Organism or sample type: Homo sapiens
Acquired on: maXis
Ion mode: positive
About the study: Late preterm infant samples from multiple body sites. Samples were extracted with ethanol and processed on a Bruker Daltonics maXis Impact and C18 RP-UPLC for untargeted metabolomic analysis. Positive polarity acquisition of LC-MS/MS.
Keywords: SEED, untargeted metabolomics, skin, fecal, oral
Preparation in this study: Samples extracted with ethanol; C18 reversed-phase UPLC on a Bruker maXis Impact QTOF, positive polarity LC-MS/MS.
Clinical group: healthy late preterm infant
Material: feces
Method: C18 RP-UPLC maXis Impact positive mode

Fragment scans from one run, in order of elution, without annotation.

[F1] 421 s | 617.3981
pic 89.0633 / 58, pic 121.0693 / 45, pic 133.0907 / 105, pic 144.0820 / 26, pic 147.0856 / 25, pic 165.0971 / 26, pic 177.1191 / 49, pic 247.2142 / 65, pic 291.2420 / 51, pic 451.2460 / 28, pic 614.3820 / 175, pic 614.8843 / 124, pic 615.3843 / 56, pic 617.3910 / 1000

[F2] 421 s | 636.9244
pic 89.0633 / 559, pic 121.0690 / 409, pic 133.0909 / 1000, pic 144.0823 / 279, pic 147.0857 / 168, pic 149.1005 / 171, pic 165.0968 / 230, pic 166.0958 / 168, pic 177.1187 / 466, pic 247.2140 / 637, pic 291.2421 / 421, pic 337.1152 / 157, pic 407.2171 / 187, pic 451.2446 / 286

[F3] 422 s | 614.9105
pic 89.0633 / 684, pic 121.0687 / 550, pic 133.0905 / 1000, pic 144.0821 / 296, pic 147.0859 / 236, pic 165.0971 / 188, pic 166.0964 / 264, pic 177.1186 / 498, pic 247.2140 / 699, pic 291.2413 / 388, pic 319.2355 / 618, pic 407.2151 / 221, pic 451.2448 / 229, pic 495.2744 / 175

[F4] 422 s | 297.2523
pic 67.0588 / 70, pic 79.0577 / 60, pic 81.0733 / 250, pic 93.0735 / 117, pic 95.0896 / 389, pic 107.0900 / 105, pic 109.1049 / 217, pic 121.1053 / 71, pic 127.1156 / 61, pic 135.1211 / 147, pic 155.1486 / 196, pic 169.1283 / 1000, pic 170.1326 / 102, pic 279.2427 / 74

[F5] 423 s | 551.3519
pic 89.0638 / 68, pic 121.0692 / 67, pic 133.0905 / 103, pic 147.0858 / 30, pic 165.0969 / 28, pic 177.1176 / 59, pic 247.2139 / 72, pic 291.2419 / 32, pic 407.2177 / 29, pic 451.2447 / 34, pic 548.3416 / 207, pic 548.8423 / 149, pic 549.3420 / 87, pic 551.3495 / 1000

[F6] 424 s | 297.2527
pic 79.0574 / 119, pic 81.0734 / 358, pic 93.0732 / 134, pic 95.0891 / 497, pic 107.0890 / 149, pic 109.1050 / 312, pic 121.1060 / 100, pic 135.1211 / 146, pic 155.1479 / 274, pic 169.1281 / 1000, pic 169.1640 / 234, pic 183.1441 / 768, pic 184.1476 / 95, pic 251.2447 / 173

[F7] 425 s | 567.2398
pic 89.0636 / 61, pic 133.0908 / 94, pic 177.1182 / 44, pic 233.0851 / 41, pic 247.2149 / 39, pic 291.2416 / 25, pic 347.1218 / 262, pic 348.1236 / 36, pic 407.2177 / 27, pic 445.1987 / 149, pic 446.2014 / 26, pic 563.8801 / 36, pic 564.3814 / 38, pic 567.2396 / 1000

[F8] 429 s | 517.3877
pic 85.1066 / 17, pic 89.0638 / 77, pic 121.0695 / 34, pic 133.0912 / 96, pic 166.0980 / 20, pic 177.1180 / 37, pic 221.1438 / 30, pic 227.1365 / 26, pic 247.2145 / 16, pic 277.1056 / 16, pic 449.1890 / 13, pic 515.3365 / 27, pic 515.3871 / 37, pic 517.3925 / 1000

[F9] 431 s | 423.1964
pic 89.0647 / 21, pic 105.0384 / 28, pic 133.0927 / 23, pic 163.0803 / 22, pic 180.9968 / 24, pic 301.1545 / 387, pic 302.1562 / 45, pic 339.2333 / 26, pic 353.2126 / 35, pic 357.2488 / 30, pic 371.2277 / 69, pic 420.2992 / 272, pic 421.3028 / 80, pic 423.1966 / 1000

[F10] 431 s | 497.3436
pic 89.0634 / 64, pic 107.0917 / 20, pic 133.0919 / 60, pic 144.0844 / 25, pic 177.1192 / 49, pic 241.2245 / 44, pic 251.0905 / 24, pic 277.1079 / 21, pic 433.2168 / 29, pic 472.3223 / 22, pic 494.3333 / 202, pic 494.8354 / 192, pic 495.3405 / 89, pic 497.3422 / 1000

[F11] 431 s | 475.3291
pic 85.1053 / 25, pic 89.0637 / 75, pic 133.0934 / 71, pic 177.1199 / 51, pic 221.1477 / 25, pic 251.0905 / 31, pic 277.1082 / 23, pic 321.1334 / 22, pic 375.2135 / 22, pic 427.3457 / 29, pic 472.3188 / 295, pic 472.8200 / 223, pic 473.3654 / 1000, pic 475.3280 / 888

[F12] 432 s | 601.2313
pic 89.0644 / 19, pic 133.0927 / 32, pic 233.0891 / 228, pic 234.0916 / 25, pic 261.1207 / 17, pic 265.2639 / 20, pic 283.2744 / 28, pic 341.3210 / 26, pic 381.1111 / 274, pic 382.1141 / 63, pic 479.1891 / 67, pic 480.1927 / 20, pic 599.3848 / 34, pic 601.2313 / 1000

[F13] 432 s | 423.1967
pic 85.1045 / 32, pic 89.0637 / 33, pic 105.0392 / 30, pic 133.0940 / 30, pic 180.9981 / 30, pic 301.1545 / 358, pic 302.1595 / 42, pic 339.2324 / 39, pic 353.2140 / 43, pic 357.2473 / 34, pic 371.2266 / 70, pic 420.2980 / 304, pic 421.3034 / 64, pic 423.1965 / 1000

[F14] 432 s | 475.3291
pic 85.1063 / 29, pic 89.0648 / 80, pic 133.0916 / 108, pic 177.1217 / 52, pic 277.1111 / 34, pic 333.2053 / 27, pic 449.1871 / 31, pic 450.3037 / 40, pic 450.8091 / 36, pic 472.3204 / 433, pic 472.8237 / 273, pic 473.3660 / 619, pic 473.8272 / 29, pic 475.3284 / 1000

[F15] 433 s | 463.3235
pic 89.0650 / 46, pic 133.0918 / 64, pic 163.0809 / 17, pic 177.1198 / 22, pic 277.1053 / 18, pic 337.1740 / 23, pic 415.1975 / 29, pic 433.2121 / 38, pic 434.2210 / 15, pic 451.2288 / 27, pic 460.3047 / 18, pic 461.2355 / 51, pic 461.3143 / 20, pic 463.3238 / 1000

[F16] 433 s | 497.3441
pic 89.0644 / 60, pic 133.0929 / 115, pic 144.0847 / 31, pic 177.1180 / 56, pic 233.0804 / 22, pic 241.2293 / 26, pic 277.1095 / 27, pic 375.2166 / 19, pic 433.2102 / 17, pic 472.3273 / 25, pic 494.3334 / 227, pic 494.8367 / 178, pic 495.3371 / 99, pic 497.3426 / 1000

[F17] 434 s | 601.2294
pic 89.0645 / 24, pic 133.0927 / 32, pic 177.1196 / 14, pic 233.0888 / 185, pic 234.0907 / 25, pic 261.1213 / 21, pic 341.3206 / 22, pic 381.1107 / 223, pic 382.1145 / 50, pic 421.1428 / 17, pic 479.1881 / 149, pic 480.1918 / 47, pic 599.3802 / 25, pic 601.2301 / 1000

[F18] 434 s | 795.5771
pic 89.0635 / 6, pic 133.0919 / 11, pic 177.1193 / 5, pic 792.6279 / 6, pic 793.5632 / 15, pic 795.5777 / 1000

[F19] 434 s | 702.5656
pic 85.1056 / 83, pic 89.0644 / 389, pic 127.1540 / 87, pic 133.0918 / 1000, pic 134.0951 / 69, pic 177.1199 / 457, pic 221.1484 / 163, pic 265.1755 / 61, pic 315.3037 / 68, pic 365.1536 / 108, pic 503.3265 / 131, pic 685.5396 / 255, pic 686.5452 / 130, pic 702.5677 / 402

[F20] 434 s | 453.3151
pic 73.0335 / 40, pic 89.0641 / 123, pic 133.0910 / 110, pic 177.1193 / 83, pic 207.0652 / 59, pic 233.0812 / 49, pic 277.1076 / 52, pic 321.1360 / 42, pic 428.2887 / 69, pic 450.3044 / 606, pic 450.8065 / 487, pic 451.3042 / 123, pic 451.8064 / 45, pic 453.3135 / 1000

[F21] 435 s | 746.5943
pic 85.1050 / 82, pic 89.0640 / 370, pic 113.1375 / 97, pic 117.0969 / 87, pic 127.1542 / 71, pic 133.0918 / 1000, pic 177.1198 / 524, pic 221.1477 / 143, pic 265.1758 / 74, pic 315.3025 / 80, pic 547.3550 / 73, pic 729.5685 / 230, pic 730.5740 / 120, pic 746.5948 / 593

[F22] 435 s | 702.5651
pic 85.1056 / 111, pic 89.0641 / 547, pic 99.1202 / 68, pic 117.0954 / 75, pic 127.1532 / 81, pic 133.0916 / 1000, pic 134.0961 / 79, pic 177.1199 / 474, pic 221.1469 / 125, pic 315.3032 / 74, pic 503.3268 / 80, pic 685.5375 / 239, pic 686.5432 / 103, pic 702.5652 / 443

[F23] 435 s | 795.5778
pic 89.0634 / 6, pic 133.0906 / 10, pic 177.1187 / 6, pic 792.6293 / 5, pic 793.5602 / 7, pic 795.5773 / 1000

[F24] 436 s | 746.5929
pic 85.1052 / 108, pic 89.0641 / 424, pic 99.1225 / 71, pic 117.0965 / 76, pic 133.0916 / 1000, pic 134.0953 / 67, pic 177.1197 / 528, pic 221.1485 / 123, pic 271.2755 / 89, pic 315.3021 / 103, pic 547.3527 / 70, pic 729.5677 / 257, pic 730.5717 / 98, pic 746.5934 / 530

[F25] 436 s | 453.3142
pic 89.0635 / 142, pic 133.0914 / 145, pic 177.1188 / 76, pic 207.0627 / 87, pic 241.2268 / 42, pic 251.0898 / 58, pic 277.1066 / 76, pic 321.1309 / 41, pic 428.2875 / 81, pic 428.7931 / 41, pic 450.3042 / 626, pic 450.8035 / 440, pic 451.3061 / 136, pic 453.3134 / 1000

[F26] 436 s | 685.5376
pic 85.1048 / 115, pic 89.0642 / 567, pic 117.0957 / 73, pic 127.1547 / 66, pic 131.0750 / 60, pic 133.0914 / 1000, pic 134.0975 / 51, pic 175.1034 / 55, pic 177.1203 / 432, pic 221.1456 / 110, pic 271.2756 / 60, pic 315.3051 / 57, pic 683.4578 / 273, pic 683.9363 / 59

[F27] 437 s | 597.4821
pic 71.0902 / 69, pic 85.1057 / 178, pic 89.0642 / 727, pic 113.1380 / 73, pic 133.0921 / 1000, pic 134.0955 / 82, pic 149.0670 / 137, pic 163.0812 / 141, pic 177.1198 / 433, pic 221.1478 / 105, pic 233.0889 / 130, pic 381.1121 / 198, pic 479.1891 / 115, pic 595.4037 / 445

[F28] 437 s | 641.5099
pic 71.0893 / 76, pic 85.1050 / 94, pic 87.0481 / 51, pic 89.0641 / 654, pic 99.1217 / 60, pic 113.1380 / 113, pic 117.0942 / 48, pic 133.0916 / 1000, pic 134.0954 / 55, pic 177.1201 / 500, pic 178.1239 / 50, pic 221.1486 / 149, pic 639.4333 / 248, pic 639.9123 / 76

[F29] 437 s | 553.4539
pic 85.1057 / 139, pic 87.0489 / 62, pic 89.0641 / 677, pic 113.1378 / 53, pic 131.0741 / 51, pic 133.0919 / 1000, pic 134.0981 / 59, pic 177.1196 / 356, pic 178.1237 / 47, pic 221.1496 / 56, pic 333.2045 / 56, pic 371.2433 / 67, pic 551.3794 / 552, pic 551.8525 / 46

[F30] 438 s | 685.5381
pic 85.1049 / 92, pic 87.0492 / 57, pic 89.0641 / 547, pic 99.1207 / 87, pic 113.1387 / 80, pic 117.0962 / 80, pic 127.1536 / 79, pic 133.0918 / 1000, pic 134.0947 / 57, pic 177.1201 / 585, pic 221.1483 / 107, pic 265.1777 / 52, pic 683.4569 / 174, pic 683.9420 / 64
